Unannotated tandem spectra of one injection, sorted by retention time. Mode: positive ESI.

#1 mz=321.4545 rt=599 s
      M/Z INTENSITY
  109.114        47
  119.162        56
  121.143       109
  123.113       110
  133.110        53
  145.146        82
  147.040        43
  149.121        63
  159.124        99
  161.143        60
  167.125        81
  177.082        53
  179.149       999
  180.135        89
  187.175       122
  197.120        40
  201.118        43
  205.200        95
  211.171        51
  215.048        60
  219.079        41
  235.188        48
  253.188        91
  261.235       121
  265.120       766
  266.083        88
  285.196        92
  303.217       903
  304.242       126

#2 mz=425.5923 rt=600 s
      M/Z INTENSITY
  173.088        75
  177.175        77
  181.107        68
  183.180        77
  187.101       142
  197.116       151
  209.140       385
  210.132        91
  211.129       144
  225.106        87
  227.164       135
  239.171        79
  243.099       375
  244.088       725
  245.145       516
  249.143       132
  257.126       105
  265.146        87
  267.146       999
  268.223       168
  283.175        90
  285.161       636
  286.133       140
  305.170       108
  306.158        68
  319.195       211
  320.188        68
  366.233        78
  371.214        74
  389.280       969
  390.308       157
  391.217        91
  406.251       145
  407.272       819
  408.272       160
  409.280       206

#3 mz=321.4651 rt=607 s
      M/Z INTENSITY
  105.109       132
  109.011       120
  109.143        75
  119.028       159
  123.024       173
  123.152        84
  147.116        95
  149.092       145
  159.041        94
  162.803        79
  179.132       897
  187.195       100
  188.108        98
  191.084       191
  193.053        68
  203.085        76
  215.137       147
  241.147       107
  245.022       112
  247.299        84
  248.086       143
  253.088       372
  261.122        71
  263.116        75
  265.167       792
  266.047       237
  274.987       250
  275.336        74
  279.083        74
  285.217       136
  292.997        83
  293.803        80
  294.866        90
  302.116       106
  303.217       999
  303.715       153

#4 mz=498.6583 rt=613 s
      M/Z INTENSITY
  236.111       104
  480.379       999
  481.360       373
  482.409        53

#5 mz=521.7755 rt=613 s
      M/Z INTENSITY
  184.068       999
  185.092        43
  433.317       107
  504.334       894
  505.309       176

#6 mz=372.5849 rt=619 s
      M/Z INTENSITY
  116.145       686
  117.148        82
  265.285        65
  282.297       464
  283.312        74
  300.280       999
  301.313       213
  336.318        93
  354.357       387
  355.405        63

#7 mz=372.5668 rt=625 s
      M/Z INTENSITY
  117.143        48
  282.285       273
  283.275       438
  284.295       159
  300.259       999
  301.296       161
  310.253        45
  336.322        58
  354.305       245
  354.988        54
  355.342        90

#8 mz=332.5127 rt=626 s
      M/Z INTENSITY
  240.235       999
  241.301       161
  295.184        47
  313.170       176

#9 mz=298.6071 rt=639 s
      M/Z INTENSITY
  125.147       344
  137.084       263
  163.083       223
  237.121       827
  241.178       366
  270.272       428
  270.991       362
  278.299        54
  279.099       999

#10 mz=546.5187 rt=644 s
      M/Z INTENSITY
  443.240        43
  483.273        48
  511.281        55
  527.257       510
  528.292       105
  529.241       999
  530.213       248

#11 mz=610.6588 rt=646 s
      M/Z INTENSITY
  480.374       411
  481.340       162
  482.390        42
  498.352       999
  499.354       336
  500.419        47

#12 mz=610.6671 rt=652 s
      M/Z INTENSITY
  480.394       328
  481.398       126
  498.380       999
  499.362       297

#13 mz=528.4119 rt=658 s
      M/Z INTENSITY
  229.208        48
  335.233       999
  336.217       193
  482.302        53
  485.230        77
  509.396        95
  510.251       843
  511.243       334
  512.211        49

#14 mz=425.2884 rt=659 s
      M/Z INTENSITY
  189.081        46
  237.141        45
  239.078       194
  241.170        42
  255.175       238
  256.149        44
  265.107        90
  279.158        51
  281.205        55
  283.147       411
  284.104       133
  301.108       290
  302.173        59
  309.210        42
  319.219        67
  323.190        66
  337.163       109
  355.205        89
  367.320        77
  379.283       182
  389.259       173
  390.209        43
  405.221       100
  406.273        48
  406.707        64
  407.249       999
  408.183       147
  409.304        50

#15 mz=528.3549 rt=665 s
      M/Z INTENSITY
  327.133        59
  335.234       277
  336.179        44
  467.268        77
  468.256        45
  483.186        46
  485.287        66
  493.256        63
  509.382       338
  510.227       999
  511.250       509
  512.287        70

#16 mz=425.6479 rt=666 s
      M/Z INTENSITY
  239.148        45
  283.154        80
  301.201        51
  389.253        52
  391.236        43
  407.299       999
  408.287       273
  409.260       141

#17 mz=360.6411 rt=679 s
      M/Z INTENSITY
  268.276       999
  269.285       142
  341.295       176
  342.192        65

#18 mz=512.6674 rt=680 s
      M/Z INTENSITY
  301.229        57
  327.206       120
  494.299        59
  495.309       999
  496.307       262

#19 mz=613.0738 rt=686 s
      M/Z INTENSITY
  415.242       203
  482.389       259
  483.356       129
  500.390       999
  501.358       302
  502.353        47
  597.314       374

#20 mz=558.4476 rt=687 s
      M/Z INTENSITY
  177.100        57
  199.091        91
  221.091        91
  265.054        43
  271.139        53
  315.220        54
  320.699        55
  321.192        72
  353.148        45
  406.097        44
  450.149       142
  450.706        51
  458.740       432
  459.225       214
  527.791        48
  540.303        53
  541.278        98
  541.833        44
  549.810       999
  550.295       245

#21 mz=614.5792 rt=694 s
      M/Z INTENSITY
  177.053        69
  221.099        52
  315.258        87
  327.235        60
  371.235        46
  415.215       880
  416.244       170
  501.395        44
  509.439        63
  553.355        52
  597.356       999
  598.275       199

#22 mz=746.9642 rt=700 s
      M/Z INTENSITY
  265.138        66
  271.235       140
  309.148        45
  315.185       124
  316.147        45
  547.262       152
  729.442       999
  730.422       274

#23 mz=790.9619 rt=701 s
      M/Z INTENSITY
  265.094        69
  271.126        60
  314.838        42
  315.232       111
  509.351        64
  591.280       115
  729.446        88
  772.828        52
  773.457       999
  774.187       259
  774.461       249
  774.589        70

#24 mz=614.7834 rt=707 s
      M/Z INTENSITY
  271.181        64
  315.202        77
  415.214       173
  416.153        43
  509.344        42
  597.346       999
  598.337       203

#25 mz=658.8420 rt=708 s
      M/Z INTENSITY
  315.118        73
  459.278       150
  640.890        72
  641.403       999
  642.275       149

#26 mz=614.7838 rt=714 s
      M/Z INTENSITY
  221.023        57
  271.204        45
  315.089        41
  415.237       220
  416.228        68
  509.317        82
  597.340       999
  598.327       247
  599.308        47

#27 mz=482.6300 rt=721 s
      M/Z INTENSITY
  283.185       102
  465.321       999
  466.329       244

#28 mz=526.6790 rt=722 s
      M/Z INTENSITY
  327.175       201
  509.341       999
  510.347       254

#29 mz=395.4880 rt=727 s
      M/Z INTENSITY
  215.172        45
  227.180        50
  229.231        47
  237.194        44
  241.167        72
  251.160       279
  252.191        68
  253.235        65
  255.241        40
  265.165        53
  269.190       357
  270.162        74
  271.178       105
  283.216        57
  293.189       338
  294.176        94
  297.245        74
  307.212       201
  308.190        60
  311.192       970
  312.249       208
  321.261        51
  325.249       206
  335.278        64
  337.259        53
  377.286       999
  378.331       249

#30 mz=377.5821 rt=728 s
      M/Z INTENSITY
  135.151        73
  142.091       130
  143.090        74
  145.092       109
  149.134       115
  155.168       233
  157.138       735
  158.082        82
  159.120       975
  171.107       999
  172.071       131
  177.204        52
  183.157        64
  185.065        80
  195.089       193
  196.085        53
  197.107       462
  198.149        87
  199.211       128
  209.127       179
  211.146       220
  212.182        62
  213.119        68
  223.097        92
  225.250        69
  227.084       122
  237.161        78
  251.155       395
  252.158       107
  253.172       450
  254.205        89
  269.150        60
  293.168       375
  294.162       107
  297.195        58
  307.237       179

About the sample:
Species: Fungi
MS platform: amaZon X
Study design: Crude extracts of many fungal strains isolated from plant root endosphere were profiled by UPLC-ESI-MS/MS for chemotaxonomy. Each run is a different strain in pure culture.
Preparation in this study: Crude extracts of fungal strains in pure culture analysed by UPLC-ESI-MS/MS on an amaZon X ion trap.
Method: UPLC-ESI-MS/MS, amaZon X
Setting: root endosphere isolate
Material: crude extract of pure fungal culture
Study: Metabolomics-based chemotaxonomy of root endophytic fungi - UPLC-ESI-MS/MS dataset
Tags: Endophytes, Fungi
